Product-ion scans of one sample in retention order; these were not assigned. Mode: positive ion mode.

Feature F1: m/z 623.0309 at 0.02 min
[623.0337,100]
[558.0381,19]
[540.0073,77]
[475.9912,17]
[457.9788,25]
[287.9442,16]

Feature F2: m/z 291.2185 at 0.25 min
[291.2189,31]
[276.1848,12]
[275.1824,84]
[262.1693,23]
[261.1631,100]
[259.1500,11]
[258.1710,15]
[257.1673,68]
[247.1793,12]
[247.1475,15]
[246.1680,10]
[245.1643,80]
[233.1609,51]
[232.1515,20]
[230.1723,31]
[229.1672,31]
[201.1628,40]
[123.0932,49]

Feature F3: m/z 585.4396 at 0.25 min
[585.4385,100]
[568.4155,3]
[567.9116,3]
[529.3682,1]
[528.8633,1]
[527.3043,1]
[525.4232,1]
[370.1549,1]
[354.1696,2]
[290.8386,1]
[286.8462,1]
[244.1910,1]
[127.1144,2]
[114.9183,2]
[112.9201,1]

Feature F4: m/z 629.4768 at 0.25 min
[629.4758,100]
[571.8771,1]
[569.4668,1]
[114.9184,1]
[112.9174,1]

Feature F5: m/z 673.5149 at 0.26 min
[673.5141,100]
[654.4503,1]
[613.4952,2]
[568.4112,2]
[370.1392,1]
[306.8185,1]
[304.8275,1]
[114.9175,1]
[112.9203,2]

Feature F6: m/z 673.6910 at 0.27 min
[673.6904,100]

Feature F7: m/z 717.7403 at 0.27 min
[717.7390,100]
[112.9499,1]

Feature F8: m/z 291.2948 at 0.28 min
[291.2937,32]
[276.2613,10]
[275.2556,78]
[262.2378,14]
[261.2320,100]
[258.2395,14]
[257.2351,60]
[247.2461,13]
[247.2075,18]
[246.2328,12]
[245.2292,91]
[233.2205,39]
[232.2137,13]
[230.2337,29]
[229.2234,24]
[201.2151,24]
[187.1913,15]
[123.1270,30]

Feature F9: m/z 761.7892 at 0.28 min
[761.7879,100]
[114.9479,1]
[112.9488,2]

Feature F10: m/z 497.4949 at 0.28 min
[497.4939,100]
[365.2975,1]
[252.2656,1]
[244.9992,2]
[196.9833,1]
[127.1454,1]
[112.9499,3]

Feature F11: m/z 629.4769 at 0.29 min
[629.4753,100]
[567.9098,1]
[370.1464,1]
[238.9179,1]
[236.0961,1]
[196.9238,1]
[180.9481,1]
[164.9686,1]
[160.0730,1]
[114.9174,1]
[112.9185,2]

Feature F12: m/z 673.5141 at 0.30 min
[673.5129,100]
[653.9518,1]
[613.4858,1]
[354.1746,1]
[196.9242,1]
[180.9432,1]
[112.9219,1]

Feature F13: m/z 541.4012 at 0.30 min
[541.4006,100]
[523.4068,3]
[370.1419,4]
[244.2236,2]
[216.0677,2]
[212.9026,2]
[196.9252,2]
[114.9183,2]
[112.9196,6]

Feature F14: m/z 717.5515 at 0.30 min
[717.5510,100]
[567.9170,1]
[372.0260,1]
[216.9778,1]
[114.9175,1]
[112.9196,2]

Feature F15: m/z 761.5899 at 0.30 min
[761.5875,100]
[689.3804,2]
[638.3392,2]
[512.7779,2]
[396.8688,2]
[314.2039,2]
[219.0779,2]
[205.1228,2]
[114.9203,3]
[112.9210,5]

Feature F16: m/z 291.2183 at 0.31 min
[291.2180,29]
[276.1848,11]
[275.1828,53]
[262.1685,26]
[261.1641,100]
[257.1683,53]
[247.1784,15]
[247.1462,15]
[246.1675,22]
[245.1625,41]
[233.1607,62]
[230.1713,32]
[229.1653,47]
[201.1631,22]
[187.1399,13]
[174.1054,14]
[123.0937,58]
[81.0596,12]

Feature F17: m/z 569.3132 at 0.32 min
[569.3121,100]
[518.2336,7]
[370.0505,5]
[284.8883,5]
[238.8571,11]
[196.8751,10]
[180.8994,13]
[129.0974,6]

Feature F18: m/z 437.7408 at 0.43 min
[429.2466,12]
[380.2273,100]
[361.1976,13]
[335.1815,12]
[325.1626,15]
[312.1738,18]
[311.1385,11]
[283.1762,58]
[268.1397,23]
[252.1313,16]
[244.1282,49]
[195.1047,23]
[173.0894,28]
[155.0767,66]
[129.0975,13]
[127.0826,74]
[126.0465,11]
[116.0645,25]

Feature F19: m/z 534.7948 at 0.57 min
[534.7994,13]
[526.2924,15]
[477.2822,18]
[458.7553,12]
[458.2575,28]
[457.7566,56]
[409.7318,12]
[409.2318,16]
[380.2289,22]
[360.7056,14]
[349.1863,10]
[252.1299,24]
[244.1262,29]
[195.1117,9]
[156.0819,14]
[155.0781,100]
[127.0818,52]
[126.0512,9]

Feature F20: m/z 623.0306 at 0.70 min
[623.0298,100]
[558.0189,21]
[540.9978,11]
[540.0055,93]
[477.9855,23]
[415.9766,13]
[413.9810,9]
[395.9671,11]
[329.9494,9]

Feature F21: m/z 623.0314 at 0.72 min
[623.0336,100]
[558.0152,19]
[540.0040,60]
[477.9894,41]
[475.9966,14]
[393.9717,11]
[331.9547,10]

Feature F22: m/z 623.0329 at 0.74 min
[623.0292,100]
[558.0189,14]
[541.0182,9]
[540.0052,85]
[477.9921,36]
[476.0004,25]
[457.9838,10]
[455.9930,19]
[416.9597,9]
[415.9758,11]
[413.9791,20]
[393.9657,24]
[248.9765,8]

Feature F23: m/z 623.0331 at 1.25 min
[623.0326,100]
[558.0207,47]
[540.0101,88]
[477.9859,35]
[475.9819,10]
[457.9902,7]
[455.9820,21]
[415.9730,14]
[413.9748,7]
[407.8824,7]
[393.9703,21]
[356.9540,6]
[352.9523,8]
[351.9622,6]
[331.9598,8]
[331.0023,7]
[290.9278,7]
[268.9254,8]

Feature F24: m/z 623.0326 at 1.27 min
[623.0313,100]
[558.0183,40]
[541.0051,15]
[540.0100,71]
[485.9767,9]
[478.9876,8]
[477.9937,38]
[475.9958,28]
[455.9832,20]
[415.9727,12]
[413.9724,9]
[393.9707,35]
[351.9593,15]
[331.9531,10]
[329.9609,9]
[291.9378,9]
[289.9554,10]
[287.9527,8]

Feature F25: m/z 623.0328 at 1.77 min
[623.0289,100]
[558.0114,19]
[541.0201,9]
[540.0052,75]
[477.9824,24]
[476.0462,10]
[475.9844,11]
[455.9800,18]
[415.9651,17]
[413.9840,16]
[393.9756,24]
[373.9586,12]
[351.9583,13]
[331.9553,25]
[309.9560,13]
[223.9667,10]
[212.9117,11]
[186.9571,9]

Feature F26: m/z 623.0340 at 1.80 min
[623.0344,100]
[558.0229,17]
[540.0109,51]
[477.9860,19]
[475.9962,14]
[457.9908,10]
[456.9657,6]
[456.0145,8]
[455.9846,14]
[449.9896,7]
[415.9760,9]
[393.9720,14]
[331.9601,8]
[309.9497,7]
[290.9353,6]
[284.9274,6]
[185.9496,14]
[140.0052,8]

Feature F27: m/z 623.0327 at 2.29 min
[623.0283,100]
[558.0009,15]
[540.0087,79]
[504.8513,11]
[477.9919,19]
[475.9903,32]
[457.9852,15]
[455.9816,18]
[415.9798,14]
[413.9801,15]
[411.9806,25]
[393.9649,27]
[333.9448,16]
[290.9227,15]
[287.9693,17]
[281.1494,13]
[270.9775,18]
[226.9715,11]

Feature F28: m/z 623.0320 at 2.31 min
[623.0297,100]
[558.0142,52]
[540.9927,8]
[540.0047,77]
[508.7919,8]
[496.0126,11]
[477.9840,43]
[475.9834,19]
[455.9974,14]
[432.7907,10]
[415.9874,9]
[413.9787,10]
[393.9612,18]
[351.9620,12]
[289.9441,15]
[274.9240,14]
[269.9355,12]
[164.9133,9]

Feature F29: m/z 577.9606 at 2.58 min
[577.9603,95]
[559.2870,36]
[558.9455,18]
[508.2715,21]
[488.2673,20]
[487.7652,40]
[487.2613,100]
[477.2308,20]
[439.2388,19]
[438.7365,26]
[391.2147,15]
[390.2040,40]
[380.1790,43]
[370.1824,17]
[337.6712,29]
[155.0780,76]
[127.0826,85]
[110.0672,15]

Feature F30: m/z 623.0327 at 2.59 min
[623.0267,100]
[591.2775,13]
[573.7232,26]
[567.7011,13]
[558.0082,29]
[540.0071,62]
[518.2537,13]
[495.1857,13]
[477.9904,30]
[463.2607,16]
[416.9884,15]
[393.9722,16]
[351.9547,25]
[311.1390,13]
[295.1791,14]
[244.1321,23]
[208.9506,12]
[172.9805,18]

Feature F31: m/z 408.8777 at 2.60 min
[389.8662,18]
[369.2248,22]
[363.1390,21]
[335.1452,48]
[297.1224,20]
[254.1597,81]
[252.1089,21]
[226.1162,55]
[213.1186,100]
[212.1349,21]
[211.1122,15]
[198.1221,41]
[185.0999,25]
[155.0780,74]
[146.0882,16]
[127.0825,89]
[115.0817,41]
[110.0663,87]

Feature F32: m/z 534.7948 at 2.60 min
[534.7932,53]
[526.3029,9]
[477.2848,10]
[458.7558,9]
[458.2589,38]
[457.7568,78]
[446.2343,8]
[409.7299,9]
[409.2310,27]
[380.2277,24]
[360.7033,16]
[349.1832,29]
[252.1321,38]
[195.1096,11]
[156.0807,11]
[155.0784,100]
[127.0820,42]
[126.0513,10]

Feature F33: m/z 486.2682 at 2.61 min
[486.2731,17]
[478.2859,11]
[477.2958,31]
[410.2278,14]
[409.7275,32]
[409.2343,44]
[380.2314,54]
[360.7075,16]
[312.1894,18]
[283.1766,45]
[252.1329,30]
[244.1302,14]
[229.1551,12]
[224.1484,15]
[195.1091,38]
[167.1127,29]
[155.0777,100]
[127.0821,76]

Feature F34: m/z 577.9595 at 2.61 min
[577.9584,100]
[559.2854,15]
[558.9471,30]
[526.5992,14]
[491.2096,25]
[487.7621,30]
[487.2670,59]
[438.7451,15]
[428.7014,15]
[400.1942,13]
[390.2072,14]
[380.1779,22]
[351.6638,15]
[341.6846,18]
[195.1123,14]
[155.0771,32]
[128.0858,23]
[127.0820,70]

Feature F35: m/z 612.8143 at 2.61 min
[612.8118,100]
[606.3077,5]
[604.3148,5]
[598.7287,5]
[584.3121,6]
[564.8328,4]
[535.7714,8]
[509.7338,5]
[466.2722,9]
[440.1699,5]
[344.9634,4]
[213.1160,4]
[161.0527,5]
[156.0804,5]
[155.0757,10]
[152.0488,8]
[129.0965,4]
[127.0819,9]

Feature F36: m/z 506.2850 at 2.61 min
[506.2824,100]
[458.2598,52]
[457.7580,70]
[409.7353,57]
[409.2287,81]
[381.2389,20]
[380.2340,45]
[361.7103,27]
[360.7021,51]
[312.6750,26]
[312.1792,24]
[283.1736,19]
[245.1244,15]
[244.1299,88]
[195.1091,89]
[167.1168,28]
[155.0802,17]
[126.0484,33]

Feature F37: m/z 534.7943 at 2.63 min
[534.7977,29]
[526.2962,11]
[477.2784,18]
[458.7579,17]
[458.2616,22]
[457.7527,64]
[409.7378,14]
[409.2298,23]
[380.2256,11]
[361.1999,8]
[349.1849,28]
[312.1766,8]
[252.1289,31]
[244.1249,25]
[167.1137,9]
[156.0793,13]
[155.0782,100]
[127.0820,50]

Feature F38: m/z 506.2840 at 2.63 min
[506.2845,100]
[477.2878,11]
[458.7549,10]
[458.2458,26]
[457.7553,61]
[409.7237,21]
[409.2327,65]
[360.7010,44]
[312.6740,17]
[312.1775,28]
[244.1286,31]
[217.0877,9]
[196.1159,14]
[195.1096,31]
[167.1103,12]
[129.1007,12]
[126.0518,22]
[98.0545,21]

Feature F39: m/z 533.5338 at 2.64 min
[526.2897,12]
[477.2815,10]
[458.7553,13]
[458.2599,22]
[457.7581,63]
[446.2303,8]
[409.2310,30]
[380.2281,13]
[361.2145,9]
[360.6987,19]
[349.1867,23]
[312.1721,9]
[252.1332,53]
[244.1293,15]
[195.1063,9]
[156.0779,21]
[155.0775,100]
[127.0828,32]

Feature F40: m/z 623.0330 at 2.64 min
[623.0348,86]
[565.9391,14]
[558.0132,16]
[540.0051,100]
[477.9881,37]
[477.6791,15]
[475.9955,24]
[455.9835,31]
[434.8852,13]
[415.9767,16]
[414.9474,21]
[408.9114,15]
[393.9742,27]
[379.1907,13]
[373.9762,14]
[331.1321,17]
[320.3492,14]
[181.9543,15]

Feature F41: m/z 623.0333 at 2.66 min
[623.0327,95]
[558.0093,28]
[540.0038,100]
[477.9821,39]
[473.7589,16]
[458.0033,17]
[457.2472,17]
[455.9850,30]
[430.8289,16]
[415.9633,24]
[413.9863,19]
[371.9646,17]
[333.9474,27]
[298.0794,16]
[270.1404,17]
[244.1274,30]
[192.0397,15]
[155.0759,23]

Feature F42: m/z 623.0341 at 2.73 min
[623.0270,100]
[600.9279,16]
[558.0131,24]
[541.0056,23]
[540.0131,76]
[523.2307,16]
[478.9639,16]
[477.9883,23]
[466.4158,13]
[466.2758,17]
[457.9818,16]
[426.1615,16]
[421.9218,14]
[413.9743,23]
[400.1823,13]
[269.9420,13]
[235.1163,13]
[155.0934,19]

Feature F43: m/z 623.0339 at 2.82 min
[623.0345,100]
[620.9309,8]
[558.0035,11]
[555.6244,9]
[541.0114,15]
[540.0063,81]
[486.2440,8]
[477.9915,16]
[458.1941,8]
[440.7447,9]
[440.5417,9]
[415.9816,8]
[393.9638,12]
[381.1352,8]
[337.8212,8]
[337.6756,8]
[335.1112,10]
[213.0818,8]

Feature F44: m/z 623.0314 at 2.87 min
[623.0316,100]
[540.0059,76]
[493.5534,18]
[478.9858,20]
[477.9816,56]
[476.0164,19]
[472.9402,17]
[471.5429,20]
[468.7237,19]
[455.9804,27]
[415.9715,22]
[413.9753,28]
[393.9683,23]
[328.1101,22]
[320.1168,17]
[248.9443,20]
[155.0733,34]
[103.9866,20]

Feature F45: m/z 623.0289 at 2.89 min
[623.0323,100]
[558.0148,28]
[540.0023,63]
[494.1496,16]
[477.9813,15]
[475.8075,12]
[455.9886,13]
[444.1326,12]
[433.3446,13]
[415.9632,14]
[414.0078,15]
[395.1321,13]
[393.9694,17]
[317.1554,11]
[277.1229,14]
[115.0837,11]
[106.0367,12]
[84.0402,15]

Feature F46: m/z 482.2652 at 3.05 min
[482.2653,100]
[424.2113,8]
[409.1590,10]
[391.2287,8]
[367.2473,8]
[297.1919,8]
[289.1424,12]
[280.8934,8]
[269.1230,11]
[267.1084,11]
[258.1285,9]
[231.0932,7]
[224.9792,7]
[213.1297,8]
[199.0722,10]
[137.0653,10]
[121.0334,8]
[110.0678,16]

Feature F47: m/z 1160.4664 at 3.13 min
[1160.4724,33]
[1142.4513,19]
[1046.5519,11]
[995.4234,15]
[885.3392,14]
[820.3375,13]
[800.3368,20]
[799.3125,29]
[798.3137,100]
[797.3275,60]
[700.2604,12]
[699.2505,28]
[698.2709,25]
[693.2359,11]
[584.2274,27]
[583.2239,11]
[577.2454,19]
[204.0820,15]

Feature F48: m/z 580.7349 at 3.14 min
[577.3394,12]
[455.1833,20]
[409.1647,12]
[363.1475,35]
[360.1039,17]
[358.2175,26]
[346.1256,25]
[341.1487,16]
[310.1870,21]
[280.1345,14]
[279.1318,100]
[259.0913,23]
[258.1066,17]
[245.0753,24]
[228.1335,13]
[216.1027,16]
[181.0580,15]
[166.0859,12]

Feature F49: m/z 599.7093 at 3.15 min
[599.7039,100]
[590.6991,7]
[535.1885,10]
[491.1914,7]
[477.7517,7]
[477.6630,8]
[455.1743,8]
[430.1417,11]
[426.1404,7]
[409.1796,7]
[379.1954,8]
[341.1791,8]
[308.1121,7]
[259.0926,7]
[229.1609,8]
[216.1211,7]
[148.0567,15]
[102.0717,8]

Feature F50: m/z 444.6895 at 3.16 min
[401.2015,12]
[366.1463,13]
[365.1442,48]
[337.1721,11]
[277.1472,14]
[250.1122,17]
[249.1585,19]
[231.0585,22]
[230.1573,15]
[229.1505,44]
[213.0440,15]
[202.0795,100]
[199.1198,11]
[187.1044,25]
[159.1066,15]
[136.0731,66]
[133.0571,28]
[86.0900,11]

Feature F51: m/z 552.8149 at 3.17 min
[485.9425,6]
[464.3080,6]
[456.7681,7]
[444.4899,6]
[422.1110,7]
[333.1848,6]
[330.2098,12]
[329.6992,16]
[281.1773,27]
[280.1382,19]
[279.1315,100]
[270.1906,16]
[266.1575,5]
[259.1396,5]
[253.1624,5]
[233.1479,5]
[217.1527,6]
[184.1217,7]

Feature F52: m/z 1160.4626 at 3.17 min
[1160.4570,71]
[1142.4810,13]
[1013.4093,16]
[995.4604,10]
[972.5626,10]
[886.3425,13]
[885.3754,16]
[799.3226,24]
[798.3173,100]
[770.3447,15]
[701.2390,12]
[699.2390,50]
[584.2165,12]
[577.2367,13]
[473.1416,10]
[363.1549,21]
[358.1551,11]
[276.1233,22]

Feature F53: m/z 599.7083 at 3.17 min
[599.7025,100]
[592.7038,8]
[556.8200,8]
[538.2925,9]
[535.1781,19]
[516.2667,9]
[495.6533,9]
[486.6904,8]
[471.1501,10]
[430.1338,15]
[409.1714,10]
[407.2268,8]
[340.1396,12]
[259.0953,12]
[227.0670,8]
[215.1318,13]
[189.0840,9]
[187.0997,11]

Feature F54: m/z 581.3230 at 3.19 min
[455.1806,14]
[406.7417,12]
[363.1490,13]
[360.1022,8]
[358.7173,8]
[358.2172,23]
[346.1227,17]
[340.1497,10]
[327.2120,8]
[310.1880,15]
[309.6888,28]
[280.1353,15]
[279.1322,100]
[261.1627,25]
[259.0888,9]
[245.0756,7]
[216.0944,9]
[148.0561,11]

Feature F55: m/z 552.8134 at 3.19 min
[545.2681,5]
[544.2827,11]
[464.3299,4]
[454.2424,5]
[377.6650,4]
[374.1737,5]
[367.2523,6]
[330.2044,6]
[329.7001,7]
[282.1782,4]
[281.1743,24]
[281.1393,5]
[280.1333,15]
[279.1324,100]
[270.1895,6]
[233.1520,10]
[197.1343,6]
[121.0776,4]

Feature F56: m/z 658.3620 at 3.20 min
[658.3640,100]
[656.3400,19]
[636.8914,14]
[565.9771,15]
[555.0347,13]
[519.7953,23]
[483.7784,21]
[398.1369,11]
[386.7240,27]
[381.1711,13]
[364.1989,17]
[358.2063,13]
[341.1542,11]
[338.7111,11]
[338.1959,23]
[279.1331,66]
[199.0826,11]
[138.0891,11]

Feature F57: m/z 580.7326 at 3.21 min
[456.1799,13]
[455.1785,21]
[406.7420,11]
[363.1498,17]
[360.1009,16]
[358.2111,22]
[346.1248,15]
[340.1480,17]
[309.6863,29]
[280.1352,14]
[279.1325,100]
[276.1146,12]
[259.0923,14]
[258.1084,13]
[245.0762,15]
[216.0949,13]
[198.0840,11]
[148.0552,22]

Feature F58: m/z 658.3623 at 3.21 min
[658.3658,100]
[656.3016,20]
[650.6572,12]
[649.8526,15]
[620.7304,12]
[600.2013,12]
[592.7244,13]
[580.0089,11]
[544.2770,16]
[520.2906,13]
[519.2952,15]
[483.7919,20]
[481.2985,20]
[435.2524,26]
[387.2243,20]
[386.7230,25]
[338.7086,12]
[279.1333,93]

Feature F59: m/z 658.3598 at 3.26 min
[658.3559,100]
[656.3312,6]
[655.3466,4]
[578.3331,5]
[545.2786,9]
[519.7939,7]
[519.2957,21]
[483.7746,5]
[481.2897,8]
[435.7497,14]
[435.2494,20]
[387.2253,10]
[386.7240,21]
[368.2054,5]
[366.2184,5]
[338.1956,11]
[280.1333,11]
[279.1330,78]

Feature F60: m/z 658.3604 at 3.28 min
[658.3604,86]
[578.3400,6]
[544.2767,8]
[519.7936,6]
[519.2927,24]
[484.2829,6]
[483.7760,13]
[481.2853,14]
[447.2208,5]
[435.7523,8]
[435.2508,13]
[394.2054,5]
[387.2273,7]
[386.7244,23]
[372.7320,6]
[338.2003,8]
[280.1345,13]
[279.1309,100]

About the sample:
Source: Homo sapiens
MS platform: maXis
Method: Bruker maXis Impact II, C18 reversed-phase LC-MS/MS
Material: sputum
Extract: ethyl acetate and methanol
Clinical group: cystic fibrosis
Title: Longitudinal CF Sputum Samples
